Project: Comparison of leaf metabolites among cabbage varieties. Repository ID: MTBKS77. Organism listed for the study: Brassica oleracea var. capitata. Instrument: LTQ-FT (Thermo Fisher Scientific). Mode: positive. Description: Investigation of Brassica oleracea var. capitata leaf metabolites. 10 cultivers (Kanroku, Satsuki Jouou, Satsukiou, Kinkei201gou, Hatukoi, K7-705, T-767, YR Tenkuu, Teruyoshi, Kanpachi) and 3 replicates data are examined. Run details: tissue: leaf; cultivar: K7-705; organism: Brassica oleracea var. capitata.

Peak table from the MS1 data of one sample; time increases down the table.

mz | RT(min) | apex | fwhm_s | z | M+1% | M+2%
361.153 | 6.40 | 8.9e4 | 11 | - | - | -
458.186 | 6.42 | 3.7e5 | 7 | 1 | 23 | -
522.202 | 6.42 | 1.3e5 | 11 | 1 | 28 | -
343.123 | 6.42 | 7.4e4 | 12 | - | - | -
685.239 | 6.47 | 1.3e5 | 11 | 1 | 23 | -
503.208 | 6.47 | 1.0e5 | 9 | 1 | 18 | -
343.122 | 6.47 | 6.3e4 | 9 | - | - | -
325.113 | 6.50 | 5.4e5 | 8 | - | - | -
490.176 | 6.50 | 2.2e5 | 12 | 1 | 10 | -
264.071 | 6.52 | 3.3e5 | 12 | 1 | 13 | -
702.266 | 6.52 | 3.2e5 | 16 | 1 | 25 | -
723.195 | 6.52 | 1.4e5 | 21 | 1 | 36 | -
360.146 | 6.52 | 8.8e4 | 20 | - | - | -
360.141 | 6.52 | 7.9e4 | 20 | - | - | -
360.150 | 6.55 | 6.3e5 | 20 | - | - | -
381.079 | 6.55 | 2.6e5 | 14 | 1 | 17 | 10
504.192 | 6.55 | 2.1e5 | 8 | 1 | 20 | -
623.214 | 6.55 | 6.5e4 | 7 | - | - | -
335.064 | 6.58 | 1.9e5 | 7 | - | - | -
677.180 | 6.58 | 1.8e5 | 8 | 1 | 25 | -
235.181 | 6.60 | 1.2e5 | 11 | 1 | 28 | -
325.114 | 6.66 | 1.2e5 | 11 | - | - | -
378.035 | 6.70 | 2.9e5 | 29 | 1 | 14 | 3
263.016 | 6.73 | 1.6e5 | 15 | 1 | 6 | 11
242.087 | 6.75 | 1.9e5 | 15 | 1 | 6 | -
613.158 | 6.88 | 2.5e5 | 6 | - | - | -
342.137 | 6.88 | 9.7e4 | 9 | - | - | -
340.123 | 6.88 | 6.2e4 | 7 | - | - | -
460.202 | 6.93 | 7.8e4 | 9 | - | - | -
159.112 | 6.93 | 6.0e4 | 8 | - | - | -
366.285 | 6.95 | 6.9e4 | 7 | - | - | -
235.180 | 7.10 | 1.8e5 | 150 | 1 | 25 | -
380.032 | 7.38 | 9.2e4 | 109 | 1 | 22 | -
377.041 | 7.47 | 6.0e4 | 79 | - | - | -
409.019 | 7.72 | 7.1e4 | 37 | - | - | -
210.061 | 7.85 | 1.0e5 | 35 | 1 | 5 | -
380.032 | 8.36 | 8.5e4 | 276 | 1 | 20 | -
235.180 | 9.49 | 1.4e5 | 64 | 1 | 23 | -
235.181 | 9.77 | 1.3e5 | 10 | - | - | -
1119.724 | 9.95 | 6.3e4 | 293 | - | - | -
459.067 | 10.05 | 6.1e4 | 7 | - | - | -
210.061 | 10.21 | 2.3e5 | 11 | 1 | 5 | -
409.019 | 10.23 | 1.3e5 | 16 | 1 | 12 | -
402.087 | 10.26 | 1.1e5 | 14 | - | - | -
437.972 | 10.26 | 6.1e4 | 11 | - | - | -
210.061 | 10.36 | 2.1e5 | 14 | - | - | -
235.180 | 10.48 | 1.3e5 | 29 | - | - | -
235.180 | 10.65 | 1.5e5 | 45 | 1 | 19 | -
307.083 | 11.28 | 9.1e4 | 16 | - | - | -
173.128 | 12.07 | 2.3e5 | 7 | 1 | 13 | -
263.142 | 12.09 | 5.6e5 | 9 | 1 | 16 | -
173.126 | 12.09 | 6.7e4 | 9 | - | - | -
173.128 | 12.14 | 3.4e5 | 9 | 1 | 9 | -
263.142 | 12.16 | 8.7e5 | 8 | 1 | 11 | -
313.121 | 12.21 | 2.2e5 | 8 | - | - | -
263.137 | 12.21 | 1.3e5 | 8 | 1 | 12 | -
263.088 | 12.21 | 9.2e4 | 8 | - | - | -
313.119 | 12.21 | 6.7e4 | 8 | - | - | -
235.180 | 12.24 | 1.7e5 | 105 | - | - | -
235.181 | 12.44 | 1.4e5 | 9 | - | - | -
173.128 | 12.50 | 1.7e5 | 14 | - | - | -
173.128 | 12.53 | 2.2e5 | 8 | - | - | -
384.222 | 12.53 | 1.3e5 | 8 | - | - | -
284.099 | 12.60 | 1.2e5 | 6 | - | - | -
323.069 | 12.83 | 3.6e5 | 8 | 2 | 33 | -
645.131 | 12.83 | 2.0e5 | 8 | 1 | 19 | 10
323.066 | 12.83 | 7.9e4 | 8 | - | - | -
798.287 | 12.98 | 1.4e5 | 9 | 1 | 36 | -
781.261 | 12.98 | 1.4e5 | 9 | 1 | 34 | -
325.139 | 13.76 | 2.4e5 | 9 | 1 | 12 | -
1118.721 | 14.06 | 1.0e5 | 138 | - | - | -
146.063 | 14.45 | 1.0e5 | 8 | - | - | -
191.121 | 14.45 | 7.5e4 | 8 | - | - | -
163.090 | 14.47 | 2.6e5 | 16 | - | - | -
191.121 | 14.52 | 1.2e5 | 15 | - | - | -
291.119 | 14.55 | 5.5e5 | 9 | 1 | 14 | 12
235.181 | 14.55 | 1.7e5 | 10 | - | - | -
291.114 | 14.55 | 1.1e5 | 7 | 1 | 27 | 61
308.146 | 14.57 | 1.9e5 | 14 | 1 | 15 | -
291.116 | 14.57 | 1.7e5 | 12 | 1 | 18 | 40
146.063 | 14.59 | 2.7e5 | 14 | 1 | 9 | -
163.090 | 14.59 | 2.6e5 | 11 | - | - | -
754.336 | 14.59 | 9.9e4 | 18 | 1 | 38 | -
380.236 | 14.59 | 7.0e4 | 19 | - | - | -
521.094 | 14.59 | 6.7e4 | 12 | - | - | -
311.142 | 14.64 | 1.3e6 | 11 | 1 | 17 | -
311.140 | 14.64 | 3.4e5 | 11 | 1 | 12 | -
311.136 | 14.64 | 2.2e5 | 11 | 1 | 19 | -
207.113 | 14.68 | 2.2e5 | 9 | 1 | 12 | -
166.086 | 14.70 | 1.4e5 | 8 | - | - | -
677.102 | 14.75 | 8.0e4 | 9 | - | - | -
659.913 | 14.80 | 7.3e4 | 6 | - | - | -
660.113 | 14.80 | 6.9e4 | 6 | - | - | -
442.207 | 15.10 | 1.9e5 | 7 | 1 | 20 | -
220.118 | 15.10 | 6.3e4 | 10 | - | - | -
354.078 | 15.23 | 2.3e5 | 11 | 1 | 15 | -
472.217 | 15.49 | 6.1e4 | 11 | - | - | -
789.208 | 15.55 | 1.2e5 | 10 | 1 | 35 | -
485.119 | 15.73 | 9.0e4 | 8 | - | - | -
235.180 | 15.86 | 2.3e5 | 73 | - | - | -
935.266 | 15.89 | 7.2e4 | 9 | - | - | -
773.213 | 16.10 | 1.9e5 | 9 | 1 | 40 | -
796.889 | 16.44 | 6.7e4 | 8 | 2 | 57 | -
235.180 | 16.50 | 2.5e5 | 43 | - | - | -
448.193 | 16.50 | 6.9e4 | 10 | 1 | 26 | -
355.102 | 16.58 | 9.4e5 | 13 | 1 | 1 | 2
356.105 | 16.58 | 1.8e5 | 13 | 1 | 10 | -
355.099 | 16.58 | 1.6e5 | 13 | 1 | 16 | 12
355.094 | 16.58 | 1.2e5 | 13 | 1 | 17 | -
726.224 | 16.58 | 1.1e5 | 11 | 1 | 31 | -
380.032 | 16.63 | 1.2e5 | 251 | 1 | 19 | -
372.128 | 16.63 | 7.0e4 | 13 | 1 | 15 | -
1097.297 | 16.86 | 6.8e4 | 9 | 1 | 34 | -
235.180 | 16.95 | 2.6e5 | 20 | - | - | -
205.097 | 17.12 | 2.2e5 | 8 | - | - | -
246.123 | 17.12 | 8.7e4 | 8 | - | - | -
935.245 | 17.27 | 6.3e4 | 8 | - | - | -
235.180 | 17.32 | 2.7e5 | 24 | - | - | -
566.207 | 17.55 | 1.9e5 | 11 | 1 | 27 | -
235.180 | 17.58 | 2.6e5 | 23 | - | - | -
702.296 | 17.65 | 8.5e4 | 8 | 1 | 30 | -
380.032 | 18.05 | 1.3e5 | 95 | - | - | -
235.180 | 18.17 | 2.7e5 | 46 | - | - | -
386.051 | 18.24 | 8.2e5 | 9 | 1 | 15 | 13
386.047 | 18.24 | 1.4e5 | 9 | 1 | 16 | 80
386.041 | 18.24 | 1.1e5 | 9 | 1 | 20 | 19
236.184 | 18.27 | 6.0e4 | 156 | - | - | -
339.107 | 18.32 | 1.6e5 | 10 | 1 | 19 | -
379.038 | 18.45 | 6.4e4 | 237 | - | - | -
355.102 | 18.51 | 2.5e5 | 14 | 1 | 22 | -
318.156 | 18.51 | 9.8e4 | 9 | 1 | 21 | -
700.281 | 18.59 | 9.5e4 | 8 | - | - | -
235.180 | 18.62 | 2.8e5 | 18 | 1 | 16 | -
399.122 | 18.67 | 3.2e5 | 13 | 1 | 17 | -
496.105 | 18.67 | 2.9e5 | 13 | 1 | 18 | 11
379.038 | 18.67 | 6.1e4 | 31 | - | - | -
387.128 | 18.93 | 7.3e4 | 9 | - | - | -
236.184 | 19.01 | 6.0e4 | 28 | - | - | -
633.202 | 19.07 | 3.2e5 | 7 | 1 | 26 | -
874.297 | 19.07 | 1.2e5 | 9 | 1 | 46 | -
663.213 | 19.17 | 1.6e5 | 9 | 1 | 38 | -
904.308 | 19.17 | 9.9e4 | 9 | - | - | -
378.035 | 19.20 | 4.2e5 | 561 | 1 | 2 | -
236.184 | 19.28 | 6.8e4 | 45 | - | - | -
404.155 | 19.34 | 4.8e5 | 11 | 1 | 20 | -
790.276 | 19.34 | 2.7e5 | 7 | 1 | 35 | -
225.076 | 19.34 | 1.0e5 | 7 | 1 | 17 | -
773.250 | 19.34 | 8.6e4 | 7 | - | - | -
404.151 | 19.34 | 6.7e4 | 11 | - | - | -
556.105 | 19.37 | 7.9e4 | 7 | - | - | -
310.165 | 19.40 | 8.1e4 | 8 | 1 | 20 | -
387.201 | 19.44 | 3.4e5 | 10 | - | - | -
339.118 | 19.77 | 6.9e4 | 13 | 1 | 23 | -
235.180 | 19.80 | 2.9e5 | 68 | - | - | -
322.092 | 19.80 | 1.5e5 | 13 | 1 | 13 | -
380.032 | 20.12 | 1.3e5 | 98 | - | - | -
236.184 | 20.12 | 6.9e4 | 24 | - | - | -
379.038 | 20.17 | 6.6e4 | 85 | - | - | -
380.032 | 20.43 | 1.3e5 | 19 | - | - | -
251.085 | 20.49 | 7.7e4 | 6 | - | - | -
235.180 | 20.59 | 3.2e5 | 40 | 1 | 22 | -
235.180 | 20.72 | 3.0e5 | 9 | - | - | -
418.023 | 20.75 | 6.7e5 | 10 | 1 | 12 | 20
418.011 | 20.75 | 1.1e5 | 10 | 1 | 8 | 18
418.018 | 20.75 | 1.0e5 | 10 | - | - | -
236.184 | 20.85 | 6.2e4 | 34 | - | - | -
235.180 | 21.01 | 3.2e5 | 28 | - | - | -
437.149 | 21.01 | 1.6e5 | 8 | - | - | -
839.261 | 21.04 | 1.6e5 | 8 | 1 | 34 | -
1080.355 | 21.04 | 6.0e4 | 10 | 1 | 53 | -
869.271 | 21.11 | 9.6e4 | 9 | 1 | 41 | -
737.228 | 21.32 | 6.5e4 | 8 | 1 | 27 | -
235.180 | 21.38 | 3.2e5 | 14 | - | - | -
235.180 | 21.58 | 3.2e5 | 8 | - | - | -
379.038 | 21.58 | 6.7e4 | 151 | - | - | -
236.184 | 21.67 | 7.2e4 | 34 | - | - | -
235.180 | 21.93 | 3.2e5 | 8 | - | - | -
236.184 | 22.06 | 6.9e4 | 40 | - | - | -
235.180 | 22.36 | 3.3e5 | 38 | 1 | 20 | -
496.132 | 22.72 | 4.4e5 | 9 | 1 | 24 | 14
469.121 | 22.72 | 1.1e5 | 9 | - | - | -
235.180 | 22.84 | 3.4e5 | 22 | - | - | -
449.995 | 22.87 | 1.5e5 | 8 | - | - | -
378.035 | 22.89 | 4.6e5 | 218 | - | - | -
914.371 | 22.89 | 1.6e5 | 13 | 1 | 45 | 18
306.097 | 22.92 | 9.7e5 | 12 | 1 | 1 | -
323.123 | 22.92 | 7.6e5 | 13 | 1 | 22 | 2
628.213 | 22.92 | 6.4e5 | 10 | 1 | 29 | 2
611.187 | 22.92 | 4.1e5 | 10 | 1 | 42 | 6
306.094 | 22.92 | 1.7e5 | 12 | 1 | 20 | -
323.121 | 22.92 | 1.4e5 | 13 | 1 | 15 | 13
307.100 | 22.92 | 1.4e5 | 12 | - | - | -
306.091 | 22.92 | 1.2e5 | 12 | 1 | 17 | -
323.117 | 22.92 | 1.1e5 | 13 | 1 | 14 | -
306.100 | 22.95 | 8.6e4 | 13 | 1 | 14 | -
320.113 | 23.07 | 1.0e5 | 16 | 1 | 19 | -
377.041 | 23.07 | 8.6e4 | 520 | - | - | -
236.184 | 23.12 | 7.2e4 | 58 | - | - | -
772.266 | 23.29 | 5.7e5 | 8 | 1 | 36 | 8
391.045 | 23.29 | 8.2e4 | 11 | - | - | -
